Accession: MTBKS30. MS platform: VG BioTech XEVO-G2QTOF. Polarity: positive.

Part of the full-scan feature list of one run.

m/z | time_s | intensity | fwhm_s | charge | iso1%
169.086 | 403 | 6.8e1 | 3 | - | -
423.285 | 404 | 2.3e2 | 3 | - | -
451.250 | 413 | 7.7e2 | 5 | - | -
170.089 | 414 | 2.5e2 | 2 | - | -
125.095 | 415 | 1.2e2 | 4 | - | -
123.077 | 416 | 1.4e2 | 4 | - | -
479.265 | 455 | 3.9e1 | 5 | - | -
520.350 | 549 | 7.9e1 | 3 | - | -
311.250 | 555 | 4.3e1 | 3 | - | -
311.257 | 558 | 1.6e2 | 3 | - | -
83.085 | 559 | 2.6e1 | 2 | - | -
311.272 | 565 | 4.2e1 | 2 | - | -
311.248 | 568 | 8.6e1 | 4 | - | -
311.259 | 570 | 5.7e1 | 3 | - | -
311.257 | 573 | 1.4e2 | 2 | - | -
142.121 | 678 | 2.5e2 | 6 | - | -
224.162 | 701 | 2.0e2 | 4 | - | -
124.107 | 706 | 7.4e1 | 4 | - | -
93.068 | 712 | 5.8e1 | 6 | - | -
147.930 | 722 | 2.1e2 | 8 | - | -
108.901 | 722 | 1.1e2 | 4 | - | -
224.166 | 738 | 1.3e2 | 4 | - | -
124.110 | 738 | 6.2e1 | 4 | - | -
149.932 | 745 | 1.6e2 | 8 | - | -
224.163 | 749 | 1.5e2 | 9 | - | -
142.122 | 757 | 2.5e2 | 2 | - | -
97.963 | 800 | 6.3e1 | 7 | - | -
141.952 | 803 | 5.9e1 | 7 | - | -
141.961 | 803 | 9.5e1 | 4 | - | -
97.968 | 810 | 1.4e2 | 8 | - | -
97.967 | 815 | 1.1e2 | 4 | - | -
141.953 | 820 | 7.9e1 | 3 | - | -
97.970 | 821 | 1.8e2 | 2 | - | -
97.965 | 822 | 1.0e2 | 3 | - | -
97.974 | 826 | 4.1e1 | 4 | - | -
141.960 | 828 | 8.7e1 | 5 | - | -
97.969 | 830 | 1.6e2 | 2 | - | -
97.966 | 831 | 1.0e2 | 3 | - | -
97.970 | 833 | 1.3e2 | 2 | - | -
141.960 | 835 | 6.3e1 | 5 | - | -
97.967 | 844 | 1.8e2 | 5 | - | -
141.963 | 847 | 8.7e1 | 4 | - | -
97.966 | 851 | 1.2e2 | 2 | - | -
97.967 | 857 | 1.1e2 | 2 | - | -
97.970 | 858 | 8.6e1 | 5 | - | -
141.963 | 861 | 3.6e1 | 2 | - | -
141.952 | 867 | 3.0e1 | 3 | - | -
97.969 | 874 | 1.3e2 | 4 | - | -
141.959 | 875 | 6.5e1 | 3 | - | -
141.960 | 881 | 7.7e1 | 3 | - | -
97.970 | 885 | 9.7e1 | 5 | - | -
141.959 | 889 | 7.1e1 | 5 | - | -
141.955 | 889 | 1.5e2 | 3 | - | -
100.929 | 890 | 1.9e1 | 5 | - | -
